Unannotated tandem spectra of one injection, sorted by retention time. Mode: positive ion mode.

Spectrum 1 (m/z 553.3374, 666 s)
{111.043, 3} {122.094, 3} {127.036, 3} {158.964, 3} {186.090, 3} {203.762, 2} {216.923, 3} {253.066, 2}
{276.132, 3} {276.158, 3} {313.225, 2} {338.909, 3} {347.085, 3} {352.393, 3} {355.253, 2} {385.146, 3}
{420.883, 3} {427.207, 5} {439.212, 3} {441.217, 16} {442.210, 4} {465.510, 3} {465.540, 2} {487.044, 3}
{495.275, 2} {497.279, 100} {497.404, 3} {498.283, 43} {499.285, 3} {515.292, 3} {535.237, 2} {550.324, 3}
{550.591, 4} {550.627, 6} {551.356, 31} {551.628, 5}

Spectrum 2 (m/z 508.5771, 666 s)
{150.125, 4} {151.041, 5} {226.950, 8} {227.959, 4} {242.118, 5} {271.324, 5} {282.328, 5} {301.186, 4}
{304.968, 5} {307.995, 4} {326.347, 4} {327.185, 4} {333.817, 4} {354.743, 5} {375.934, 4} {415.775, 4}
{418.290, 5} {435.217, 4} {435.259, 4} {437.233, 4} {438.240, 3} {439.129, 3} {441.302, 9} {441.873, 4}
{442.293, 3} {469.332, 10} {470.318, 5} {488.398, 4} {506.294, 8} {506.558, 5} {508.583, 100}

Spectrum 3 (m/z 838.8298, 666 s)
{158.966, 19} {187.102, 9} {226.952, 100} {229.111, 10} {236.986, 9} {255.106, 10} {265.968, 11} {295.131, 9}
{296.137, 9} {298.908, 9} {298.976, 10} {299.166, 10} {301.017, 9} {302.154, 12} {309.130, 16} {333.963, 10}
{335.230, 10} {362.928, 25} {430.914, 23} {445.252, 11} {486.930, 9} {531.330, 9} {532.308, 10} {561.027, 9}
{566.888, 21} {567.900, 14} {569.906, 10} {576.816, 9} {599.395, 10} {632.883, 9} {634.875, 21} {673.897, 10}
{702.861, 34} {771.478, 27} {821.550, 12} {836.587, 32}

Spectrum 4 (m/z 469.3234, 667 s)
{129.987, 6} {148.110, 6} {173.082, 8} {198.963, 8} {200.860, 9} {200.949, 6} {226.964, 9} {243.126, 7}
{265.963, 25} {283.174, 6} {311.297, 6} {329.175, 7} {337.146, 6} {352.808, 6} {355.144, 6} {381.337, 6}
{382.414, 9} {413.347, 7} {431.385, 7} {431.418, 8} {444.228, 6} {464.390, 6} {466.197, 8} {466.318, 8}
{466.538, 18} {467.253, 10} {467.350, 7} {467.475, 6} {467.535, 13} {467.810, 8} {469.328, 100}

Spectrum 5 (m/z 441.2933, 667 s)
{150.142, 8} {153.129, 6} {194.158, 6} {214.255, 6} {231.094, 6} {242.279, 5} {275.117, 4} {290.163, 5}
{315.152, 5} {371.148, 7} {401.994, 5} {408.722, 5} {431.277, 6} {438.241, 13} {438.504, 90} {438.665, 6}
{438.878, 7} {439.158, 5} {439.208, 11} {439.243, 16} {439.315, 13} {439.344, 8} {439.507, 52} {441.298, 100}

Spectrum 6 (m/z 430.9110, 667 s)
{133.085, 7} {158.963, 35} {182.895, 7} {197.976, 9} {226.953, 100} {227.946, 7} {231.092, 6} {240.137, 9}
{293.969, 6} {296.891, 10} {362.693, 8} {371.148, 8} {429.167, 6} {429.241, 11} {429.279, 16} {429.315, 34}

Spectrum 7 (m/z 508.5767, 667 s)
{129.987, 3} {144.073, 4} {158.967, 4} {166.012, 3} {171.063, 4} {184.892, 5} {222.056, 3} {236.141, 4}
{253.963, 5} {257.263, 4} {304.972, 5} {316.796, 3} {321.264, 4} {342.318, 4} {376.880, 3} {398.872, 4}
{405.931, 3} {407.251, 4} {433.744, 5} {438.230, 4} {439.245, 4} {441.294, 10} {442.861, 3} {446.256, 3}
{464.524, 4} {469.330, 17} {470.334, 5} {471.796, 3} {505.313, 5} {505.357, 4} {506.562, 6} {508.582, 100}

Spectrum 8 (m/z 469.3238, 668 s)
{129.988, 7} {132.984, 6} {172.127, 9} {174.086, 10} {197.973, 9} {200.956, 7} {226.944, 8} {231.143, 8}
{243.287, 8} {243.893, 9} {259.115, 7} {260.086, 7} {265.963, 31} {270.315, 7} {329.171, 10} {332.836, 6}
{335.175, 9} {352.362, 8} {352.794, 7} {374.192, 6} {384.183, 11} {412.222, 6} {417.257, 7} {427.276, 5}
{428.281, 7} {435.786, 6} {451.362, 8} {466.233, 7} {466.530, 37} {467.227, 9} {467.262, 14} {469.329, 100}

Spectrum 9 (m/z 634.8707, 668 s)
{158.965, 28} {159.964, 9} {177.117, 11} {196.171, 9} {215.091, 9} {219.050, 10} {226.952, 100} {227.948, 9}
{236.128, 9} {263.171, 10} {265.961, 13} {292.966, 9} {294.937, 12} {355.180, 9} {362.926, 77} {363.931, 14}
{380.201, 10} {428.906, 8} {430.914, 83} {431.916, 8} {434.879, 11} {442.721, 10} {471.327, 10} {472.898, 9}
{495.845, 8} {498.894, 14} {551.248, 10} {569.313, 26} {611.031, 8} {617.397, 9} {618.441, 8} {631.464, 12}
{631.590, 9} {631.669, 8} {633.306, 9} {633.361, 14}

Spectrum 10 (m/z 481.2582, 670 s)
{90.980, 5} {157.048, 4} {158.972, 6} {208.950, 4} {233.144, 4} {243.936, 7} {248.144, 4} {253.059, 4}
{258.269, 4} {282.266, 4} {310.352, 4} {313.301, 4} {345.894, 4} {365.281, 4} {372.975, 5} {406.222, 4}
{411.738, 4} {413.212, 4} {413.272, 5} {415.237, 4} {417.154, 4} {423.888, 4} {441.085, 4} {441.294, 21}
{442.302, 7} {443.392, 5} {462.503, 5} {463.257, 4} {474.305, 4} {474.800, 4} {475.307, 5} {478.258, 6}
{478.293, 9} {478.795, 4} {479.243, 6} {481.262, 100}

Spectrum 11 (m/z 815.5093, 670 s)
{95.084, 7} {150.126, 8} {158.962, 12} {193.077, 7} {215.056, 7} {223.163, 7} {226.954, 10} {243.941, 8}
{269.999, 8} {285.883, 6} {301.171, 6} {302.177, 6} {310.306, 8} {311.953, 7} {347.250, 7} {365.137, 7}
{393.065, 8} {399.197, 7} {404.920, 8} {406.933, 9} {411.163, 6} {430.922, 7} {456.338, 7} {494.551, 8}
{501.873, 6} {539.928, 7} {608.875, 9} {673.462, 8} {675.886, 7} {744.458, 10} {745.408, 6} {801.570, 8}
{812.536, 6} {813.495, 6} {813.587, 6} {815.507, 100}

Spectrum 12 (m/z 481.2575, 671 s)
{133.084, 4} {175.960, 4} {196.132, 4} {213.070, 4} {226.948, 8} {242.288, 4} {243.942, 4} {254.143, 4}
{256.258, 4} {261.130, 4} {276.965, 4} {297.171, 5} {312.185, 4} {319.230, 3} {392.237, 5} {406.323, 4}
{411.733, 5} {412.804, 5} {417.152, 4} {417.748, 4} {440.045, 4} {441.148, 4} {441.297, 23} {442.301, 4}
{442.956, 3} {443.316, 4} {446.267, 4} {461.404, 4} {477.310, 4} {478.271, 3} {478.316, 6} {478.781, 4}
{479.077, 4} {479.245, 5} {479.419, 4} {481.261, 100}

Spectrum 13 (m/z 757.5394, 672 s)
{142.943, 6} {158.965, 7} {184.886, 7} {216.925, 5} {226.949, 22} {243.942, 6} {251.097, 7} {278.982, 6}
{284.824, 7} {313.188, 7} {319.244, 8} {341.015, 7} {345.018, 5} {346.969, 6} {351.051, 6} {379.139, 5}
{422.882, 6} {430.911, 12} {446.890, 8} {481.878, 7} {491.723, 6} {498.881, 5} {537.895, 6} {556.758, 6}
{556.857, 6} {570.370, 8} {592.823, 5} {624.770, 7} {658.378, 6} {674.392, 8} {685.816, 6} {692.735, 6}
{755.452, 20} {755.780, 11} {755.851, 6} {757.539, 100}

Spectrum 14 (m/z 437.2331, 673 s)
{141.164, 4} {186.878, 4} {198.222, 4} {214.252, 5} {233.026, 4} {249.186, 4} {251.047, 4} {252.884, 4}
{271.976, 4} {300.978, 6} {315.154, 4} {320.862, 3} {321.856, 6} {322.871, 4} {333.333, 4} {372.165, 5}
{434.209, 7} {434.241, 4} {434.288, 4} {435.210, 4} {435.256, 3} {435.289, 3} {437.237, 100}

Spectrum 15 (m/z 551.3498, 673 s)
{109.103, 8} {122.095, 13} {127.132, 9} {137.108, 9} {144.095, 8} {155.069, 10} {170.094, 8} {183.096, 8}
{195.152, 9} {197.979, 8} {214.257, 8} {217.075, 10} {228.133, 9} {252.202, 10} {259.121, 8} {269.213, 8}
{287.119, 8} {298.174, 11} {311.205, 11} {316.877, 11} {365.152, 9} {383.196, 8} {465.265, 14} {465.536, 10}
{470.337, 8} {477.232, 8} {481.261, 23} {481.341, 9} {482.269, 12} {543.389, 10} {544.350, 8} {548.457, 9}
{548.617, 9} {548.677, 9} {549.260, 8} {551.356, 100}

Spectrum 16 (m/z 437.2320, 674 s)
{184.890, 4} {191.172, 4} {217.093, 4} {250.880, 4} {252.886, 9} {267.101, 3} {275.123, 3} {313.048, 3}
{320.867, 6} {371.160, 3} {375.270, 3} {389.181, 4} {397.366, 4} {434.292, 4} {434.372, 3} {435.213, 5}
{435.239, 8} {435.287, 7} {437.236, 100}

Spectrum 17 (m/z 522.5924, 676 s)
{111.078, 3} {123.105, 3} {129.994, 3} {177.105, 3} {226.953, 3} {235.142, 4} {252.879, 3} {256.267, 3}
{268.319, 3} {270.315, 3} {271.317, 3} {304.969, 3} {307.149, 3} {320.870, 3} {340.372, 3} {341.272, 3}
{351.149, 3} {388.853, 3} {393.183, 4} {415.205, 3} {442.295, 4} {444.382, 3} {455.310, 7} {464.534, 3}
{481.323, 3} {485.788, 3} {508.579, 3} {510.035, 3} {519.821, 6} {520.262, 3} {520.365, 3} {520.534, 3}
{520.573, 7} {522.595, 100}

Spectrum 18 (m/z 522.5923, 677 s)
{139.112, 1} {158.969, 2} {205.184, 2} {216.917, 2} {226.951, 2} {252.142, 2} {252.876, 1} {268.298, 1}
{269.298, 2} {270.313, 2} {283.184, 1} {298.302, 2} {298.340, 2} {312.334, 2} {320.864, 1} {322.207, 2}
{327.235, 2} {388.856, 4} {390.957, 2} {430.417, 1} {434.208, 2} {447.210, 2} {455.277, 2} {455.309, 1}
{456.320, 3} {463.373, 1} {485.301, 2} {486.302, 1} {488.349, 1} {490.308, 1} {519.264, 1} {519.351, 2}
{520.326, 2} {520.542, 1} {520.583, 2} {522.596, 100}

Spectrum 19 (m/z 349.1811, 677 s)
{209.112, 5} {265.964, 6} {346.173, 5} {347.112, 3} {347.166, 19} {347.208, 4} {347.249, 4} {347.292, 4}
{349.185, 100}

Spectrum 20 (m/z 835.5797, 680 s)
{139.117, 7} {144.994, 7} {158.963, 19} {185.903, 7} {203.165, 7} {216.925, 8} {226.951, 100} {252.108, 7}
{275.120, 7} {290.268, 8} {357.157, 7} {362.926, 15} {374.993, 8} {379.934, 7} {382.277, 7} {401.224, 9}
{413.265, 7} {430.248, 8} {431.257, 13} {442.308, 7} {494.563, 10} {514.802, 8} {524.844, 8} {566.892, 27}
{583.859, 7} {613.440, 7} {634.877, 21} {662.819, 8} {677.498, 7} {702.867, 17} {771.484, 14} {772.497, 12}
{817.607, 7} {832.500, 7} {833.567, 8} {835.580, 16}

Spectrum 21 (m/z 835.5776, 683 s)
{158.961, 12} {202.103, 11} {224.928, 8} {226.952, 100} {229.162, 9} {250.886, 8} {252.876, 10} {265.961, 14}
{270.977, 9} {292.919, 8} {294.936, 8} {295.018, 8} {314.176, 9} {359.882, 9} {362.929, 21} {401.939, 16}
{430.912, 20} {440.991, 8} {466.279, 8} {488.952, 8} {495.589, 8} {497.972, 8} {498.895, 14} {541.846, 8}
{566.890, 24} {567.911, 8} {634.445, 8} {634.869, 14} {635.463, 8} {635.872, 10} {683.943, 8} {702.870, 11}
{722.538, 8} {770.845, 14} {771.480, 12} {835.583, 21}

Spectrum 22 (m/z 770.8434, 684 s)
{113.065, 13} {122.093, 11} {158.964, 32} {172.119, 11} {200.955, 12} {226.951, 100} {227.958, 11} {231.085, 11}
{243.939, 10} {264.172, 12} {265.182, 13} {286.243, 13} {292.929, 13} {294.940, 29} {307.149, 12} {334.956, 11}
{337.148, 13} {362.925, 36} {367.068, 13} {401.974, 11} {430.918, 41} {441.295, 15} {469.921, 11} {494.575, 10}
{495.575, 20} {495.850, 11} {497.931, 12} {498.897, 31} {499.929, 11} {562.909, 13} {566.886, 28} {572.940, 11}
{572.979, 11} {634.879, 47} {768.824, 18} {770.842, 15}

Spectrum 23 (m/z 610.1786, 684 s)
{147.067, 22} {221.086, 34} {222.084, 19} {226.953, 19} {239.120, 18} {245.156, 15} {267.002, 42} {268.996, 25}
{281.052, 28} {282.047, 29} {282.316, 25} {284.297, 16} {286.014, 15} {294.177, 13} {299.058, 24} {300.060, 24}
{355.072, 100} {356.068, 51} {357.064, 28} {361.034, 14} {373.099, 17} {374.083, 26} {388.860, 16} {400.993, 19}
{418.990, 21} {492.554, 16} {499.278, 20} {520.576, 34} {522.594, 14} {538.566, 14} {543.951, 14} {606.395, 17}
{608.416, 16} {608.617, 20} {608.674, 35} {610.183, 52}

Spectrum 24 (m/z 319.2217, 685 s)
{159.019, 5} {166.050, 4} {171.141, 4} {184.885, 3} {202.029, 3} {202.901, 3} {245.069, 4} {260.005, 4}
{277.151, 3} {296.061, 4} {317.117, 13} {317.205, 7} {319.224, 100}

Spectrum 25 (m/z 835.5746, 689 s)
{135.004, 9} {158.966, 16} {165.093, 11} {226.951, 100} {227.953, 9} {228.960, 12} {268.959, 10} {281.102, 9}
{283.271, 10} {292.957, 9} {294.941, 12} {324.896, 11} {335.157, 11} {351.094, 9} {354.098, 10} {362.929, 29}
{363.930, 19} {388.855, 12} {430.913, 26} {432.841, 10} {463.785, 14} {480.796, 11} {494.549, 10} {498.900, 21}
{537.288, 10} {566.885, 34} {579.362, 10} {634.877, 26} {698.527, 12} {699.822, 9} {702.862, 26} {770.858, 14}
{771.483, 25} {798.771, 12} {832.566, 12} {835.586, 18}

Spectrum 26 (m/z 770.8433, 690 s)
{100.032, 9} {108.081, 10} {122.098, 11} {158.965, 8} {159.005, 10} {200.950, 8} {226.952, 100} {252.870, 10}
{279.113, 8} {292.933, 10} {292.961, 12} {312.975, 10} {320.238, 11} {362.930, 19} {392.313, 8} {401.931, 16}
{407.854, 8} {430.917, 36} {432.924, 8} {436.277, 11} {463.850, 9} {498.903, 39} {524.877, 10} {566.890, 19}
{567.892, 11} {634.874, 44} {636.871, 10} {640.930, 10} {701.411, 11} {702.865, 20} {710.902, 9} {726.584, 9}
{766.452, 8} {766.516, 12} {766.970, 8} {768.773, 9}

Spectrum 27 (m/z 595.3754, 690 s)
{157.955, 8} {158.965, 12} {184.889, 6} {192.106, 7} {226.954, 17} {230.188, 7} {242.931, 7} {253.868, 6}
{271.124, 7} {283.325, 8} {300.320, 8} {335.215, 7} {355.099, 8} {362.924, 15} {375.198, 8} {382.271, 7}
{389.845, 7} {430.912, 10} {448.176, 9} {462.843, 6} {469.323, 6} {492.551, 8} {496.556, 7} {506.371, 8}
{525.291, 12} {526.284, 12} {530.345, 7} {538.587, 11} {554.883, 7} {561.150, 8} {587.420, 6} {593.179, 8}
{593.371, 9} {593.402, 16} {593.470, 8} {595.381, 100}

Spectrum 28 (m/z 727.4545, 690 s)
{136.112, 5} {139.084, 5} {145.960, 7} {185.891, 5} {219.201, 5} {226.951, 18} {230.155, 8} {267.115, 5}
{287.157, 5} {297.094, 6} {311.305, 5} {320.866, 11} {378.319, 8} {385.163, 5} {386.176, 6} {391.919, 6}
{403.065, 5} {430.909, 5} {473.281, 6} {482.763, 5} {521.886, 6} {522.923, 8} {524.817, 5} {525.817, 7}
{645.306, 5} {658.360, 7} {685.381, 6} {685.440, 9} {686.443, 13} {691.921, 5} {707.594, 5} {723.519, 6}
{724.490, 6} {725.329, 6} {725.554, 5} {727.459, 100}

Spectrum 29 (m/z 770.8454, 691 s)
{158.961, 9} {159.968, 7} {218.030, 7} {226.953, 100} {265.962, 19} {291.229, 7} {294.939, 15} {295.292, 8}
{325.061, 8} {327.178, 8} {352.894, 7} {362.929, 33} {363.939, 7} {430.914, 24} {432.899, 9} {444.279, 8}
{455.304, 7} {494.564, 12} {495.566, 13} {498.901, 25} {499.927, 7} {514.451, 7} {515.345, 7} {537.921, 9}
{566.889, 19} {567.898, 7} {585.039, 7} {634.877, 15} {635.871, 8} {635.911, 7} {644.912, 7} {654.515, 10}
{688.846, 8} {702.864, 24} {750.485, 8} {768.534, 12}

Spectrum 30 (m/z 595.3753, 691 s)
{90.975, 6} {135.004, 5} {158.962, 17} {163.074, 6} {171.065, 7} {184.114, 6} {184.890, 6} {226.953, 29}
{232.134, 7} {254.288, 10} {282.318, 11} {287.144, 10} {291.195, 6} {294.933, 5} {303.988, 6} {313.207, 6}
{352.898, 8} {378.745, 8} {430.919, 12} {456.311, 6} {456.842, 7} {459.808, 6} {480.513, 6} {494.583, 10}
{506.582, 7} {525.292, 19} {526.277, 9} {527.882, 5} {529.392, 10} {548.288, 6} {548.413, 6} {554.939, 7}
{555.437, 5} {592.370, 5} {592.879, 6} {595.382, 100}

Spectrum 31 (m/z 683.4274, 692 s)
{150.128, 4} {158.966, 8} {162.023, 4} {188.089, 5} {207.102, 4} {226.950, 4} {243.142, 4} {243.928, 4}
{267.200, 5} {283.292, 4} {294.933, 4} {297.231, 4} {315.109, 4} {319.146, 5} {333.098, 4} {362.933, 5}
{415.958, 4} {431.427, 5} {447.174, 4} {469.921, 4} {484.207, 4} {498.904, 4} {509.232, 4} {549.925, 4}
{597.319, 5} {600.019, 5} {613.335, 5} {613.901, 5} {614.344, 6} {615.330, 4} {617.343, 5} {663.497, 4}
{680.423, 4} {681.415, 6} {681.555, 5} {683.436, 100}

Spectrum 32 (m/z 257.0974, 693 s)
{119.894, 7} {158.090, 7} {189.087, 6} {209.009, 5} {239.149, 4} {257.100, 100}

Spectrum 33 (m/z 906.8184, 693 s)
{150.123, 9} {158.964, 27} {221.085, 7} {226.954, 100} {254.900, 8} {267.004, 9} {269.969, 8} {283.037, 8}
{283.267, 11} {294.941, 23} {359.867, 13} {362.929, 28} {395.268, 8} {430.915, 12} {432.936, 9} {438.171, 9}
{469.925, 10} {494.572, 25} {498.907, 17} {534.152, 8} {566.881, 10} {566.917, 15} {600.936, 8} {605.928, 8}
{607.237, 8} {607.310, 8} {613.240, 11} {634.881, 17} {635.902, 8} {698.870, 9} {702.866, 9} {770.844, 12}
{809.853, 8} {903.110, 15} {903.575, 16} {904.574, 16}

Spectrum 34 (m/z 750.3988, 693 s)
{121.067, 4} {148.988, 5} {165.129, 4} {226.951, 11} {239.145, 6} {243.937, 5} {319.222, 5} {320.242, 5}
{335.044, 5} {362.928, 4} {363.960, 5} {379.924, 4} {419.252, 5} {430.915, 5} {441.292, 6} {447.904, 7}
{474.961, 5} {504.263, 5} {539.288, 5} {576.115, 5} {595.499, 6} {613.371, 5} {678.376, 6} {688.475, 5}
{693.350, 8} {694.357, 6} {696.366, 6} {709.379, 100} {710.386, 53} {711.381, 38} {712.387, 15} {713.384, 6}
{746.847, 16} {747.847, 19} {748.513, 5} {748.857, 6}

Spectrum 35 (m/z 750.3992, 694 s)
{165.014, 3} {177.161, 4} {226.951, 5} {239.167, 3} {260.228, 3} {262.154, 3} {328.984, 4} {362.927, 4}
{441.292, 3} {523.796, 3} {556.858, 4} {654.309, 3} {673.893, 3} {683.427, 4} {684.433, 7} {693.103, 3}
{693.349, 7} {694.352, 3} {695.345, 4} {709.379, 100} {710.381, 63} {711.382, 50} {711.492, 4} {711.580, 4}
{712.381, 19} {712.462, 3} {712.903, 3} {713.391, 5} {714.381, 3} {746.841, 17} {747.458, 4} {747.497, 4}
{747.850, 7} {748.449, 3} {748.495, 3} {748.862, 6}

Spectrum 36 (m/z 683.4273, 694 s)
{129.989, 5} {177.124, 6} {189.113, 5} {216.918, 6} {226.958, 8} {243.095, 5} {265.958, 5} {271.075, 5}
{294.946, 6} {315.175, 5} {319.024, 5} {323.928, 4} {331.124, 4} {362.929, 7} {371.187, 5} {379.919, 4}
{417.302, 5} {429.229, 4} {431.930, 5} {440.932, 5} {442.292, 4} {481.351, 4} {483.895, 4} {532.409, 5}
{552.971, 4} {558.221, 4} {558.282, 5} {598.318, 4} {617.435, 4} {620.506, 4} {637.467, 4} {670.446, 4}
{679.453, 5} {681.383, 7} {681.878, 5} {683.432, 100}

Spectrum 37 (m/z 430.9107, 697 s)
{158.966, 19} {166.097, 6} {184.884, 4} {210.964, 6} {226.952, 100} {227.952, 5} {239.093, 4} {252.873, 4}
{294.946, 4} {311.300, 4} {312.294, 5} {353.133, 4} {363.038, 4} {416.247, 5} {428.731, 4} {429.170, 4}
{429.215, 4} {429.249, 3} {429.315, 16} {429.386, 4}

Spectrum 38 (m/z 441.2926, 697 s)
{47.062, 6} {122.098, 7} {155.067, 5} {174.128, 5} {197.976, 5} {202.984, 4} {215.103, 4} {218.921, 5}
{239.931, 4} {258.276, 5} {270.973, 5} {303.054, 4} {315.154, 6} {324.135, 5} {371.168, 5} {373.157, 5}
{389.762, 6} {438.243, 27} {438.507, 7} {439.150, 5} {439.240, 4} {439.278, 5} {439.488, 10} {439.518, 6}
{439.771, 5} {441.295, 100}

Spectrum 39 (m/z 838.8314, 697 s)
{129.992, 19} {158.963, 28} {226.952, 100} {228.960, 11} {230.989, 8} {245.113, 9} {247.202, 8} {296.075, 9}
{309.089, 10} {310.188, 8} {321.079, 9} {362.927, 22} {403.053, 9} {418.254, 9} {430.914, 29} {431.912, 12}
{448.272, 9} {448.879, 9} {469.936, 8} {476.885, 8} {496.387, 9} {498.892, 16} {499.912, 16} {564.110, 8}
{566.889, 31} {634.870, 16} {702.865, 22} {732.383, 9} {754.420, 9} {770.826, 9} {770.998, 10} {771.500, 14}
{793.470, 9} {834.534, 8} {835.568, 11} {836.202, 10}

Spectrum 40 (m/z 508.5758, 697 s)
{121.064, 10} {175.096, 7} {184.889, 8} {199.092, 6} {232.185, 7} {243.937, 8} {254.280, 7} {261.124, 7}
{263.158, 9} {265.954, 11} {279.100, 9} {280.881, 10} {282.287, 7} {308.882, 7} {315.232, 9} {318.005, 7}
{337.233, 7} {369.887, 7} {397.812, 6} {421.226, 7} {435.237, 7} {437.231, 14} {438.243, 9} {439.144, 7}
{439.200, 7} {439.316, 7} {453.776, 6} {464.235, 7} {467.474, 7} {468.198, 7} {469.341, 7} {472.510, 6}
{487.782, 7} {506.581, 6} {506.867, 8} {508.580, 100}

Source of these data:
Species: Cyanobacteria
Acquired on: maXis
Preparation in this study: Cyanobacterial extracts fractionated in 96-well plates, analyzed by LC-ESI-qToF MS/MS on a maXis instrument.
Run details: method: LC-ESI-qToF MS/MS, maXis
Study: Cyanobacteria
